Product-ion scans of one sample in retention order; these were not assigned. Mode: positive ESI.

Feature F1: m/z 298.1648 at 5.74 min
72.0828 62
80.0555 69
120.0841 64
122.0544 64
122.0637 134
123.0649 70
124.0727 65
133.0488 201
138.0529 68
148.0756 491
149.0845 118
166.0838 150
180.0724 78
181.0775 78
191.0053 87
192.1435 407
203.9882 62
208.0291 167
236.1220 82
236.1353 178
237.1365 328
249.9865 245
262.1397 670
266.0111 180
266.0264 95
280.1520 999
282.0440 186
282.0540 227

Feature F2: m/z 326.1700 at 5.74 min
55.0582 56
70.0674 834
72.0832 336
84.0457 352
116.0702 999
138.0886 199
155.1167 59
183.1129 970
211.1056 77
239.0432 64
241.0615 196
285.0376 54
285.0572 83

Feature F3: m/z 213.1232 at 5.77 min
113.0376 51
140.0492 805
166.0527 78
167.0602 999
185.0700 72
195.0535 141

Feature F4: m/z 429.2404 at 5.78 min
72.0832 321
86.0984 397
87.0567 118
116.0686 272
127.0851 114
155.0804 105
167.0634 131
170.0905 154
173.0903 310
186.1216 126
187.0988 127
187.1228 208
195.1035 153
197.0905 166
197.1316 331
198.0964 142
201.0833 478
214.1175 726
215.1193 999
215.1358 260
229.1571 153
241.0781 209
243.1328 315
286.2004 114
314.1726 432
314.1976 299
411.2303 308
411.2704 137

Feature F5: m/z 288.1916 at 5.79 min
55.0580 208
72.0822 741
86.0984 999
105.0725 43
118.0854 45
129.1015 190
132.1000 235
143.1170 423
157.0998 135
171.1151 109
175.1065 156
189.1223 206
197.1225 49
228.0677 42
242.1196 125
270.1074 120

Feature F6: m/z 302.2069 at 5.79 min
55.0565 140
69.0730 96
70.0720 52
72.0825 999
84.0550 73
84.0895 61
86.0977 586
108.0812 46
118.0864 48
128.1124 45
134.0453 41
143.1169 950
156.0610 44
157.1287 122
171.1104 260
185.1174 48
187.0632 60
188.0620 212
189.1238 164
242.0774 55
284.1314 45

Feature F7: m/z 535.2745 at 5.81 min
86.0978 66
123.0422 42
152.0712 203
197.1289 314
220.1349 92
225.1186 50
243.1329 410
265.1568 247
275.1086 45
293.1496 999
517.2521 48

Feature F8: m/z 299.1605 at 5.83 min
55.0604 163
70.0665 999
84.0465 439
116.0697 777
121.9905 126
130.0639 74
133.0528 56
134.0566 76
153.0851 81
156.1450 82
167.0898 274
180.9949 88
181.0973 569
209.0945 577
227.1025 415
250.9789 103
250.9900 220
253.0881 299
263.0670 146
263.0832 159
265.1001 53
281.0477 55
281.0730 164
281.0901 178
281.1439 383
281.1599 477
283.0455 508
299.1649 633

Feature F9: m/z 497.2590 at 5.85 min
181.1345 392
197.1282 106
209.1303 218
237.1295 138
255.1338 999
462.1796 50

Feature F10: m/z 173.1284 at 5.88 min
51.9408 106
55.9383 146
67.9338 161
69.0426 244
70.0566 82
85.0687 45
90.9063 999
131.9295 224

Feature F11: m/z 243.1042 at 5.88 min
56.0527 141
69.0725 157
84.0461 999
86.0977 733
129.0660 169
132.1000 170
169.1296 45
197.1295 336

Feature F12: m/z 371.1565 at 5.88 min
73.0484 236
86.0981 41
111.0473 49
116.0729 42
129.0561 79
133.0138 40
147.0639 44
183.1123 79
207.0373 53
222.9362 75
248.9901 134
250.9692 428
265.0224 130
266.9950 999
268.9724 80
268.9813 45
281.0515 207
355.0668 317
371.1527 161

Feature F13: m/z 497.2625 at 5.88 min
70.0666 57
84.0843 98
86.0975 45
136.0724 45
181.1329 356
197.1327 95
209.1085 42
209.1236 133
237.1266 74
243.1631 60
255.1284 999
255.1669 77
322.1496 69
497.2604 194

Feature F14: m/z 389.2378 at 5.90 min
72.0826 153
73.0501 77
86.0982 999
106.0446 62
132.0662 138
132.0732 69
145.0295 241
149.0576 183
159.0786 251
173.1354 185
177.0509 293
195.0697 112
201.1203 256
207.0282 332
215.0688 59
225.0045 90
231.1699 518
240.0506 124
240.9800 140
242.1476 62
253.0808 96
254.1491 351
267.0039 98
267.9977 279
286.0788 68
297.0524 138
356.0833 302
364.1197 153

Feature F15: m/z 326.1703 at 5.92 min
55.0588 43
70.0675 789
72.0832 333
84.0459 308
110.0646 51
116.0713 999
134.0945 62
138.0567 43
138.0912 170
151.0770 50
183.1141 843
244.1041 54

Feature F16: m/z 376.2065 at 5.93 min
68.0520 44
69.0718 132
72.0463 127
86.0964 321
117.0649 43
118.0483 267
145.0609 121
160.0816 56
185.1122 48
185.1290 108
196.1034 49
231.1331 999
265.9442 58
295.0959 182
340.1155 89
358.1059 50

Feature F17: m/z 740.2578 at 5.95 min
145.0278 73
177.0522 565
309.0948 999
441.1361 281
573.1782 66

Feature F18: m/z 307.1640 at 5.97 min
69.0683 24
69.0774 48
70.0674 250
77.0403 28
82.9880 39
82.9951 20
91.0534 27
96.0431 98
97.0618 21
114.0574 99
116.0715 192
131.0663 25
133.0701 17
145.0662 34
170.0787 19
175.0694 38
175.1245 28
177.0571 29
178.0867 38
193.1070 60
197.0958 10
244.1084 45
246.1378 11
261.1559 46
267.0720 35
289.1135 24
307.1686 999

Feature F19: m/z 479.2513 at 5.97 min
86.0985 194
86.1094 42
87.0549 84
116.0740 48
136.0755 227
141.0268 53
142.1208 179
149.0249 73
166.0559 414
169.0954 39
170.0474 78
173.1297 306
201.1230 128
213.1184 66
215.1377 33
231.1104 68
232.0984 68
244.1033 35
245.1079 258
249.0813 95
249.1524 189
261.1228 145
279.1409 637
286.1170 101
310.1695 79
392.2192 89
407.1936 60
479.2451 999

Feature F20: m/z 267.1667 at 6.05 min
65.0399 33
68.0485 51
70.0615 69
77.0376 18
81.0394 93
105.0367 106
130.0690 95
135.0071 72
149.0542 51
154.0779 206
163.0873 79
177.0046 28
177.0637 110
179.9997 56
193.0728 86
239.1485 128
249.1259 327
267.1706 999

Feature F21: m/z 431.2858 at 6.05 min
84.0450 60
84.0844 281
86.0979 656
125.0184 49
126.0565 74
130.0844 100
132.1018 113
141.0997 52
142.0859 713
157.0906 247
157.1348 164
171.1128 114
178.0887 58
185.1304 179
187.1061 999
229.1590 66
237.0688 303
244.1018 137
247.1297 309
272.1107 325
282.1759 239
298.2175 113
301.0757 114
301.0880 76
385.1888 172
387.1254 172
413.2190 89
431.2797 791

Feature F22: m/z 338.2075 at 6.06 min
68.0515 41
70.0672 699
98.0627 195
126.0558 152
144.1008 616
167.1163 101
195.1180 103
239.1071 63
241.1527 999
320.1344 110

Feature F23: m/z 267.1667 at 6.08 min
56.9676 146
70.0646 148
91.0556 31
109.0645 34
137.1064 56
154.0881 240
249.1249 152
267.1659 999

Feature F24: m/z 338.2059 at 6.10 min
70.0671 754
98.0597 143
120.0880 41
122.0913 41
126.0580 146
134.0928 43
144.1020 688
241.1543 999
244.0974 58
338.2028 659

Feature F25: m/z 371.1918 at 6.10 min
56.0538 41
73.0492 132
84.0462 999
86.0985 363
129.0663 676
132.1015 250
167.0813 130
195.0768 234
197.1285 288
212.1019 349
223.0716 117
240.0979 483
242.1480 86
243.1338 338
248.9885 68
250.9661 187
266.9972 411
281.0538 101
308.1652 113
354.1599 120
355.0682 149

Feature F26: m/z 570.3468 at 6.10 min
86.0962 230
126.0581 42
213.1247 109
244.1040 78
245.1857 999
254.1248 179
306.0908 87
326.2194 68
418.8437 102

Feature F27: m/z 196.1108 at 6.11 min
77.0413 50
108.0792 29
117.0600 30
127.0533 111
128.0469 49
139.0539 146
140.0611 141
151.0541 37
152.0623 127
153.0665 68
154.0658 97
166.0642 147
167.0724 602
168.0802 134
178.0662 43
178.0838 28
180.0788 664
181.0891 28
193.0839 45
194.0999 144
196.1102 999

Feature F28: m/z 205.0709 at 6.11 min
53.0406 108
55.9374 111
56.9660 140
67.0579 168
77.0408 261
78.0387 66
84.0421 102
86.9556 139
87.0477 260
91.0571 142
93.0670 323
94.9828 72
95.0818 272
107.0875 154
121.0292 164
121.0954 164
121.9890 62
122.0614 123
134.0979 215
149.0248 999
149.0621 45
149.1310 318
162.0313 142
167.0118 192
170.0522 145
187.0843 51

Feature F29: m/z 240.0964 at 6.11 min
128.0581 126
137.0639 97
141.0709 107
167.0706 111
168.0836 74
194.1028 50
196.1117 999
207.1020 191
208.1142 41
210.1244 42
222.1247 64
223.0916 48
224.1066 769
225.1113 199

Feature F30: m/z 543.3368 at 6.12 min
69.0723 57
86.0985 378
156.0812 64
209.0940 74
245.1860 999
271.1167 56
281.1463 57
298.0948 78
299.1008 108
351.1354 64
428.1858 141
525.1847 234
525.2679 104

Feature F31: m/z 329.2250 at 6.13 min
70.0669 595
71.0650 64
71.0720 54
72.0841 43
73.0839 131
80.9739 126
98.0583 101
98.9848 999
149.0698 124
152.0621 63
154.0455 63
154.0560 63
163.0649 244
166.0520 131
169.1314 99
197.1257 107
198.1355 108
199.1021 108
206.0715 110
217.0854 75
229.1526 540
230.1530 926
267.1241 167
270.1148 84
283.0983 171
314.1329 90

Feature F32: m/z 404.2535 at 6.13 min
70.0663 261
72.0831 476
86.0980 752
145.0268 225
145.0702 601
145.0781 113
152.0708 384
159.1131 708
160.1219 79
166.1202 241
169.0886 243
190.1212 258
194.0742 87
199.1035 616
200.1250 265
210.0650 181
218.1666 414
232.0384 285
245.1057 293
245.1857 195
255.1417 100
268.1029 204
271.1711 411
272.1446 103
317.0763 999
386.1432 123
386.1731 980

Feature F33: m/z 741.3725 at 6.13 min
84.0426 51
129.0739 47
177.0508 377
178.0569 194
195.0644 58
195.0783 58
212.1051 283
214.1128 112
240.0929 836
243.1294 65
278.0843 92
309.0999 402
310.0847 366
310.1080 415
354.1581 209
371.1891 999
371.2145 80
416.2038 85
441.1266 146
442.1436 306

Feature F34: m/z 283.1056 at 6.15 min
68.0510 150
70.0652 177
84.9630 112
91.0575 274
96.0482 178
109.0712 126
117.0635 98
118.0670 689
123.0544 470
131.0657 138
136.0678 141
142.0613 288
143.0685 109
144.0776 218
146.0635 999
153.0829 112
154.0732 150
169.0755 157
181.0778 122
188.0707 558
191.0029 167
196.0829 127
219.0883 179
223.1574 181
224.0913 317
237.0973 488
237.1206 373
265.0944 222

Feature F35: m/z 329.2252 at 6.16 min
70.0671 629
71.0688 274
72.0828 125
80.9723 85
86.0926 58
98.9851 697
122.0685 93
140.0694 112
174.9939 83
195.1138 88
198.1266 59
229.1538 763
230.1586 999
265.1258 137
283.0734 106
283.0993 159
283.1164 71
283.1395 194

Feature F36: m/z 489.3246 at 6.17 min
86.0989 355
136.0843 67
213.1227 365
245.1650 96
245.1854 999
263.1258 50
471.2240 50

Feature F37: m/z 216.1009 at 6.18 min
115.0526 134
116.0557 47
127.0530 143
128.0615 195
129.0585 61
139.0536 137
141.0677 189
142.0688 62
144.0430 47
151.0490 58
152.0611 275
153.0675 170
154.0621 256
155.0454 48
155.0708 78
156.0830 49
166.0629 144
167.0686 308
168.0789 192
169.0854 224
170.0566 107
170.0941 82
180.0792 90
183.0666 544
184.0727 838
196.0724 317
198.0894 999
216.0994 467

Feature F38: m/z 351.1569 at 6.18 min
70.0645 30
70.0715 35
86.0989 39
116.0694 15
121.0805 47
134.0617 33
136.0721 148
145.0811 17
149.0680 69
164.1126 18
177.0440 56
178.1169 75
192.0990 341
203.0302 60
207.1066 122
208.1125 183
298.1371 24
305.0891 49
333.1211 52
333.1559 77
333.1784 77
351.1544 999

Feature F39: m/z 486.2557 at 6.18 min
102.0587 70
147.0785 56
155.0858 115
171.0934 60
178.0830 246
185.1578 126
194.1193 515
212.1290 370
223.0686 483
229.1537 210
236.1093 284
241.1068 215
248.1390 218
257.1162 222
258.1156 371
275.1263 230
322.1829 332
325.1306 167
388.1049 273
451.1105 98
468.1577 999
486.2598 764

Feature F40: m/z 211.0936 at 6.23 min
51.0247 128
67.0533 110
68.0497 111
70.0664 301
71.9547 152
77.0378 177
82.0624 163
91.0574 86
94.0264 174
95.0652 307
122.0601 149
123.0647 249
133.0292 181
140.0481 53
178.0246 240
181.0787 121
183.1116 182
193.0498 999
193.1400 653
211.0923 294

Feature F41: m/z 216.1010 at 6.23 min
56.9696 51
115.0531 172
116.0506 43
126.0502 41
127.0562 106
128.0631 275
129.0716 62
139.0536 43
140.0489 108
141.0686 219
152.0458 98
152.0604 128
153.0711 109
154.0637 192
156.0751 57
166.0651 122
167.0722 219
168.0833 126
169.0896 362
170.0602 474
170.0965 103
178.0727 49
183.0685 356
184.0749 591
196.0763 157
198.0923 999
198.1151 69
216.1039 655

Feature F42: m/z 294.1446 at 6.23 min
56.9696 74
70.0664 82
81.0378 70
84.0786 89
95.0140 57
98.9774 58
103.0573 79
117.0725 63
134.0946 449
147.0888 71
158.9943 49
162.0590 99
169.1037 76
176.0165 155
181.0958 105
194.0880 82
199.1099 427
199.1239 83
204.0581 139
220.1024 58
266.1424 999
276.0827 130
276.1155 130

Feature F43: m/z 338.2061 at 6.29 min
70.0667 570
72.0794 46
98.0588 167
126.0557 166
144.1013 732
157.0775 51
160.9982 51
165.0679 69
166.0593 69
167.0854 131
167.1249 87
188.0729 74
195.1107 179
221.0845 60
222.1013 60
227.1161 61
234.1013 41
241.1528 999
294.1444 115
294.1593 115
338.2045 285

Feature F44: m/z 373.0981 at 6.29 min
70.0675 41
72.0811 84
73.0480 281
75.0463 107
84.0459 144
86.0988 153
98.0964 49
103.0560 84
143.0841 59
152.0422 61
177.0902 44
178.0770 55
180.0959 155
191.0009 46
222.9350 74
223.1046 49
226.0974 99
250.9777 209
251.9663 209
252.9640 446
257.0897 106
266.9893 121
267.0100 175
267.9990 54
268.9945 999
283.0437 139
357.0671 545

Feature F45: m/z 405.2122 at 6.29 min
60.0507 81
70.0667 601
72.0837 282
102.0513 71
120.0754 153
120.0873 57
141.1012 456
143.0807 63
145.0227 84
147.0419 85
147.0778 106
157.0596 98
166.0852 269
169.0941 767
170.0687 182
175.0583 92
175.0774 81
177.0612 209
189.0516 48
228.1349 132
231.1600 80
237.1231 363
240.1236 149
240.1416 81
256.1296 447
274.1026 58
308.1585 123
405.2085 999

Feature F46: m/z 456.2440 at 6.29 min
86.0980 749
143.1187 78
155.0830 202
161.0761 82
161.0906 288
171.0751 42
236.0422 199
268.1607 743
284.1643 164
296.1483 446
296.1651 999
339.1910 179
339.2056 179
364.1024 62
367.1914 652
412.2100 263
438.1748 68
456.2423 104

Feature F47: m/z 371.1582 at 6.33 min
73.0485 185
86.0977 55
115.0556 71
116.0699 43
129.0536 51
132.0825 50
133.0144 43
133.0644 81
143.0479 195
160.0744 48
161.0584 568
176.0685 151
178.0859 999
192.9780 50
222.9319 41
248.9819 45
248.9959 60
250.9681 320
265.0156 85
266.9981 732
268.9778 41
281.0484 99
355.0632 217
371.1567 251

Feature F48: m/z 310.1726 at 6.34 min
72.0823 47
77.0407 32
81.0357 74
118.0461 80
145.0256 66
145.0393 133
146.0287 178
149.0198 112
151.0458 45
162.0887 70
177.0469 122
178.0573 233
178.0831 49
178.1019 98
178.9637 98
184.0668 50
190.0930 51
197.0897 426
204.1297 79
207.1329 26
207.1644 53
222.0739 27
224.0932 27
236.0942 113
250.0959 218
264.1499 418
292.1342 94
310.1694 999

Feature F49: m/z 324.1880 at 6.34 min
120.0803 48
121.0278 29
137.0699 46
149.0219 32
150.0512 112
154.0823 130
160.0799 22
192.0672 91
204.0692 37
206.1034 25
210.0936 51
211.0705 63
211.1046 411
230.1301 53
232.0196 53
324.1864 999

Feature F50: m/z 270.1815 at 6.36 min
56.9696 612
65.0417 302
70.0659 418
72.0834 318
72.9416 639
84.0437 114
110.0704 393
113.9649 999
128.0625 141
129.1010 425
162.1030 477
235.0523 383
270.1784 615

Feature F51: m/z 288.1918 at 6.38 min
55.0569 117
72.0827 925
86.0976 164
129.1025 999
132.1015 120
157.0977 99

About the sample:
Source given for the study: vinegar
Acquired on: Agilent 5977B,  TripleTOF5600
Material: commercial vinegar
Study: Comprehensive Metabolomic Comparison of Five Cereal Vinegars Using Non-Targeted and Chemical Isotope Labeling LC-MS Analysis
